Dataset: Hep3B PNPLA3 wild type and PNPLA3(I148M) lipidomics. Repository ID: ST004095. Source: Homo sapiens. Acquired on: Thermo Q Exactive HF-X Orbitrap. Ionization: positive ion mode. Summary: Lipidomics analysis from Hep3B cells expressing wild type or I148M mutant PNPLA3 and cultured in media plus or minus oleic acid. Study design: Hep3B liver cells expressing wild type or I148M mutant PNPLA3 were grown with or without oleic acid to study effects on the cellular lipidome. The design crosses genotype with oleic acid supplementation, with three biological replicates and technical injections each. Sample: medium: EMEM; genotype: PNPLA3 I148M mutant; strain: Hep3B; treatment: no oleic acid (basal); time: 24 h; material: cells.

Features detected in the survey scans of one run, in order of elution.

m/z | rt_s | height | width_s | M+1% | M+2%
201.1637 | 1306 | 3.9e6 | 6 | 18 | -
261.2573 | 1306 | 2.8e6 | 6 | 30 | -
285.2574 | 1306 | 2.3e6 | 5 | - | -
205.1948 | 1306 | 2.1e6 | 6 | - | -
327.3041 | 1306 | 1.7e6 | 6 | - | -
651.6070 | 1306 | 1.6e6 | 6 | 64 | -
219.7603 | 1306 | 1.5e6 | 4 | - | -
299.2729 | 1306 | 1.4e6 | 7 | - | -
301.2884 | 1306 | 1.4e6 | 4 | - | -
219.6490 | 1306 | 1.2e6 | 4 | - | -
207.2105 | 1306 | 1.2e6 | 6 | - | -
556.4415 | 1306 | 1.0e6 | 224 | - | -
372.4456 | 1306 | 9.5e5 | 5 | - | -
231.2104 | 1306 | 8.8e5 | 11 | - | -
302.7934 | 1306 | 8.4e5 | 12 | - | -
1302.2048 | 1307 | 6.3e6 | 5 | 113 | 46
214.3872 | 1307 | 2.1e6 | 19 | - | -
245.2261 | 1307 | 2.0e6 | 7 | - | -
1005.8569 | 1307 | 1.3e6 | 26 | - | -
219.8720 | 1307 | 1.3e6 | 4 | - | -
219.0892 | 1307 | 1.2e6 | 4 | - | -
368.2802 | 1307 | 1.0e6 | 12 | - | -
219.0956 | 1307 | 6.4e5 | 4 | - | -
1324.1802 | 1308 | 3.3e6 | 5 | 109 | -
218.9776 | 1308 | 1.7e6 | 4 | - | -
218.8665 | 1308 | 1.1e6 | 4 | - | -
527.4347 | 1308 | 5.4e5 | 14 | - | -
673.5882 | 1308 | 2.6e6 | 8 | 55 | -
689.5625 | 1308 | 1.2e6 | 5 | - | -
381.3511 | 1308 | 9.4e5 | 4 | - | -
724.6594 | 1308 | 8.1e5 | 5 | - | -
1943.8190 | 1309 | 6.5e6 | 4 | 145 | -
1951.8719 | 1309 | 2.8e6 | 8 | 79 | -
1034.9107 | 1309 | 1.7e6 | 8 | 76 | -
1276.1933 | 1310 | 2.3e6 | 3 | - | -
680.4799 | 1310 | 1.9e6 | 51 | - | -
1062.9423 | 1310 | 1.4e6 | 4 | 64 | -
1333.2472 | 1310 | 9.6e5 | 6 | 99 | -
746.5627 | 1310 | 7.8e5 | 193 | - | -
999.9140 | 1310 | 7.5e5 | 7 | - | -
1924.8544 | 1311 | 1.9e6 | 4 | 151 | -
725.6079 | 1311 | 9.5e5 | 14 | - | -
615.4870 | 1311 | 5.2e5 | 28 | - | -
737.6953 | 1312 | 1.7e6 | 4 | 70 | 41
625.5915 | 1312 | 9.1e5 | 4 | - | -
367.3353 | 1312 | 7.1e5 | 5 | - | -
743.6405 | 1312 | 6.5e5 | 19 | - | -
1280.4850 | 1312 | 5.5e5 | 4 | - | -
659.5131 | 1312 | 5.2e5 | 12 | - | -
1896.7432 | 1313 | 5.0e6 | 6 | 151 | -
210.3058 | 1313 | 4.4e6 | 5 | - | -
1272.1545 | 1313 | 4.2e6 | 6 | 90 | 53
1931.8180 | 1313 | 3.5e6 | 6 | 165 | -
210.4173 | 1313 | 3.2e6 | 5 | - | -
210.1943 | 1313 | 3.0e6 | 5 | 49 | -
993.9355 | 1313 | 2.9e6 | 5 | 90 | 31
210.3123 | 1313 | 2.1e6 | 5 | - | -
210.4237 | 1313 | 1.6e6 | 4 | - | -
301.2885 | 1313 | 1.6e6 | 9 | 31 | -
210.2007 | 1313 | 1.3e6 | 4 | 55 | -
369.4860 | 1313 | 1.2e6 | 7 | - | -
386.3772 | 1313 | 1.1e6 | 5 | - | -
271.2417 | 1313 | 1.0e6 | 11 | - | -
688.5206 | 1313 | 8.6e5 | 35 | - | -
314.2918 | 1313 | 7.2e5 | 4 | - | -
424.3629 | 1313 | 5.7e5 | 7 | - | -
388.3409 | 1313 | 5.5e5 | 7 | - | -
249.2573 | 1313 | 5.1e5 | 4 | - | -
210.6407 | 1313 | 5.0e5 | 4 | - | -
1254.1206 | 1313 | 4.8e5 | 4 | - | -
1291.2121 | 1314 | 9.4e5 | 5 | - | -
1288.1301 | 1314 | 6.4e5 | 5 | 111 | -
698.6441 | 1314 | 5.1e5 | 7 | - | -
1033.9671 | 1314 | 5.0e5 | 5 | - | -
663.4530 | 1315 | 4.7e6 | 31 | 46 | -
729.6592 | 1315 | 2.7e6 | 226 | 45 | -
723.5105 | 1315 | 1.2e6 | 31 | 53 | -
760.6720 | 1315 | 9.6e5 | 53 | - | -
969.8850 | 1315 | 7.8e5 | 5 | - | -
1995.8519 | 1315 | 7.8e5 | 8 | 185 | -
767.6097 | 1315 | 7.2e5 | 4 | - | -
1377.2243 | 1315 | 6.5e5 | 4 | - | -
1937.7755 | 1315 | 6.2e5 | 4 | - | -
1008.8945 | 1316 | 4.1e6 | 4 | 79 | -
1036.9248 | 1316 | 3.1e6 | 14 | 64 | -
751.6358 | 1316 | 2.7e6 | 5 | 57 | -
1906.8037 | 1316 | 1.5e6 | 4 | 67 | -
1027.9113 | 1316 | 1.3e6 | 54 | - | -
864.8381 | 1316 | 1.1e6 | 8 | 51 | -
991.8644 | 1316 | 3.7e6 | 4 | 74 | 23
1281.2170 | 1316 | 2.2e6 | 5 | 79 | 39
1007.8409 | 1316 | 1.2e6 | 4 | - | -
537.5352 | 1316 | 1.0e6 | 222 | - | -
838.8209 | 1316 | 1.0e6 | 4 | - | -
1014.9292 | 1317 | 2.0e6 | 10 | - | -
1042.9345 | 1317 | 1.0e6 | 6 | 75 | 42
703.6542 | 1317 | 7.1e5 | 4 | - | -
714.6579 | 1317 | 4.7e5 | 126 | - | -
1016.9195 | 1318 | 4.4e6 | 5 | 71 | 29
687.6298 | 1318 | 4.3e6 | 9 | 39 | -
